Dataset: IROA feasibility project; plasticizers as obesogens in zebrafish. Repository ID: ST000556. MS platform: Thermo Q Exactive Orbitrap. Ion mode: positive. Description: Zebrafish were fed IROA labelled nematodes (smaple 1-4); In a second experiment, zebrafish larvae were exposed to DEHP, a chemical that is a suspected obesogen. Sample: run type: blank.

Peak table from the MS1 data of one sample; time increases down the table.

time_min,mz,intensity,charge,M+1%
15.12,71.085,3.7e4,-,-
15.12,113.133,2.2e4,-,-
15.12,365.153,1.9e4,-,-
15.12,150.026,1.6e4,-,-
15.12,219.065,3.7e4,-,-
15.12,228.232,1.9e4,-,-
15.13,366.227,9.0e4,1,19
15.13,253.215,3.4e4,-,-
15.13,271.227,2.8e4,-,-
15.13,380.244,1.7e4,-,-
15.14,808.580,1.8e4,-,-
15.15,102.535,3.0e4,-,-
15.16,786.587,2.6e4,-,-
15.16,81.521,4.7e4,-,-
15.16,197.190,2.7e4,-,-
15.17,285.279,3.2e4,-,-
15.17,628.193,1.9e4,-,-
15.17,482.405,2.7e4,1,35
15.17,806.566,2.6e4,-,-
15.18,85.076,8.5e4,-,-
15.18,84.058,4.4e4,-,-
15.18,113.071,2.4e4,-,-
15.18,760.574,2.3e4,-,-
15.18,322.271,2.1e4,-,-
15.18,253.288,5.6e4,-,-
15.18,476.327,2.1e4,-,-
15.19,312.326,3.4e4,-,-
15.20,280.161,2.3e4,-,-
15.21,438.284,8.8e4,1,27
15.21,403.247,4.7e4,1,27
15.21,167.034,3.0e4,-,-
15.21,143.106,6.4e4,-,-
15.21,71.085,2.8e4,-,-
15.22,90.507,3.1e4,-,-
15.22,81.521,4.5e4,-,-
15.23,221.153,1.1e5,1,15
15.23,88.076,1.1e5,-,-
15.23,97.076,6.5e4,-,-
15.23,280.263,3.9e4,1,20
15.23,90.507,3.0e4,-,-
15.24,794.601,2.8e4,-,-
15.24,434.465,3.3e4,-,-
15.24,252.159,1.9e4,-,-
15.25,88.076,1.1e5,-,-
15.26,424.306,4.7e4,1,28
15.26,71.085,2.7e4,-,-
15.26,150.026,2.1e4,-,-
15.26,438.323,1.7e4,-,-
15.26,438.380,3.5e4,-,-
15.26,83.041,2.9e4,-,-
15.26,129.127,2.7e4,-,-
15.26,465.331,1.8e4,-,-
15.28,327.325,3.5e4,-,-
15.28,71.085,2.4e4,-,-
15.31,183.210,1.7e4,-,-
15.31,90.977,1.1e5,-,-
15.31,81.520,4.7e4,-,-
15.31,433.997,3.4e4,-,-
15.31,434.454,2.3e4,-,-
15.31,90.507,2.8e4,-,-
15.32,84.058,4.7e4,-,-
15.32,283.262,3.9e4,-,-
15.32,780.553,2.2e4,-,-
15.33,102.535,2.7e4,-,-
15.34,88.076,1.1e5,-,-
15.34,84.058,4.6e4,-,-
15.34,90.507,3.0e4,-,-
15.35,394.353,5.7e4,1,23
15.35,776.227,2.1e4,-,-
15.35,356.353,4.3e4,-,-
15.35,378.333,4.2e4,1,17
15.35,399.307,2.3e4,-,-
15.35,377.324,2.2e4,-,-
15.35,113.096,1.8e4,-,-
15.36,84.058,3.6e4,-,-
15.38,242.248,1.7e4,-,-
15.38,227.200,3.7e4,-,-
15.39,686.198,1.9e4,-,-
15.39,88.076,1.1e5,-,-
15.39,81.521,3.4e4,-,-
15.39,199.205,2.1e4,-,-
15.39,144.085,2.0e4,-,-
15.40,433.989,3.5e4,-,-
15.40,102.535,2.6e4,-,-
15.40,384.324,1.9e4,-,-
15.41,90.507,3.7e4,-,-
15.41,317.268,2.0e4,-,-
15.42,81.045,8.5e4,-,-
15.42,103.087,2.0e4,-,-
15.42,81.520,3.9e4,-,-
15.43,90.526,9.8e4,-,-
15.43,338.342,5.4e4,-,-
15.43,356.353,3.5e4,1,32
15.43,274.159,1.6e4,-,-
15.44,217.159,5.1e4,1,14
15.44,84.058,4.5e4,-,-
15.44,434.467,3.7e4,-,-
15.44,165.090,2.5e4,-,-
15.44,476.327,2.3e4,-,-
15.45,88.076,1.2e5,-,-
15.45,333.299,3.5e4,-,-
15.45,355.282,3.3e4,-,-
15.45,350.324,6.6e4,1,31
15.45,102.535,3.1e4,-,-
15.45,225.091,2.5e4,-,-
15.45,102.066,1.7e4,-,-
15.46,90.976,1.1e5,-,-
15.46,90.507,2.9e4,-,-
15.46,228.231,4.9e4,1,18
15.46,459.244,3.8e4,-,-
15.46,113.071,3.5e4,-,-
15.46,798.329,1.7e4,-,-
15.48,685.200,2.7e4,-,-
15.48,332.344,1.9e4,-,-
15.49,424.307,1.6e4,-,-
15.49,279.158,1.2e5,-,-
15.49,167.034,4.3e4,-,-
15.49,433.993,3.9e4,-,-
15.49,90.507,3.2e4,-,-
15.49,83.041,3.1e4,-,-
15.50,251.047,7.9e4,1,14
15.50,84.058,4.2e4,-,-
15.50,81.521,4.1e4,-,-
15.50,684.204,3.8e4,-,-
15.50,235.206,2.3e4,-,-
15.50,377.230,1.9e4,-,-
15.50,407.278,7.7e4,1,27
15.50,429.261,6.4e4,1,31
15.50,269.246,3.1e4,-,-
15.50,788.610,2.6e4,-,-
15.50,363.172,2.2e4,-,-
15.50,226.097,1.7e4,-,-
15.51,85.076,1.0e5,-,-
15.51,280.161,2.1e4,-,-
15.51,389.266,1.9e4,-,-
15.51,84.058,4.1e4,-,-
15.51,686.196,2.0e4,-,-
15.52,96.056,2.7e4,-,-
15.53,314.268,2.6e4,-,-
15.54,297.242,1.8e4,-,-
15.54,137.107,1.7e4,-,-
15.55,721.572,2.0e4,-,-
15.55,90.526,1.0e5,-,-
15.55,84.058,3.9e4,-,-
15.55,90.507,2.9e4,-,-
15.55,628.193,2.0e4,-,-
15.55,705.582,1.9e4,-,-
15.56,434.465,3.8e4,-,-
15.57,686.198,2.0e4,-,-
15.58,289.273,3.5e4,-,-
15.58,311.255,2.9e4,1,27
15.58,135.080,7.6e4,-,-
15.58,102.535,2.4e4,-,-
15.58,83.056,2.1e4,-,-
15.58,407.182,1.6e4,-,-
15.59,286.309,4.5e4,1,21
15.59,119.086,3.1e4,-,-
15.59,306.299,2.6e4,-,-
15.59,433.993,3.7e4,-,-
15.60,476.327,2.0e4,-,-
15.60,85.076,9.6e4,-,-
15.61,371.315,5.1e4,-,-
15.61,399.215,2.5e4,1,27
15.61,927.264,2.3e4,-,-
15.61,377.230,2.3e4,-,-
15.61,703.559,1.8e4,1,47
15.62,311.294,1.1e5,1,22
15.62,328.319,2.8e4,-,-
15.62,393.297,2.6e4,-,-
15.62,84.058,4.3e4,-,-
15.62,333.276,3.3e4,-,-
15.63,199.205,2.6e4,-,-
15.64,85.076,8.9e4,-,-
15.64,433.996,3.3e4,-,-
15.64,459.300,2.3e4,1,37
15.64,102.535,2.1e4,-,-
15.64,299.258,1.8e4,-,-
15.64,438.234,1.6e4,-,-
15.65,90.976,1.1e5,-,-
15.65,88.076,1.1e5,-,-
15.66,925.270,4.0e4,-,-
15.66,138.102,2.3e4,-,-
15.66,410.229,1.8e4,-,-
15.67,104.107,4.9e4,-,-
15.67,568.188,3.2e4,1,56
15.67,224.063,2.5e4,-,-
15.68,537.148,8.6e4,1,54
15.68,167.055,4.9e4,-,-
15.68,297.080,4.7e4,1,28
15.68,149.044,4.3e4,-,-
15.68,446.121,2.7e4,-,-
15.68,454.241,1.8e4,-,-
15.68,575.105,1.8e4,1,49
15.68,90.977,1.2e5,-,-
15.68,190.071,6.5e4,-,-
15.68,355.069,3.1e4,-,-
15.68,582.209,2.3e4,-,-
15.69,447.117,1.7e4,-,-
15.69,94.040,2.0e4,-,-
15.70,85.076,7.8e4,-,-
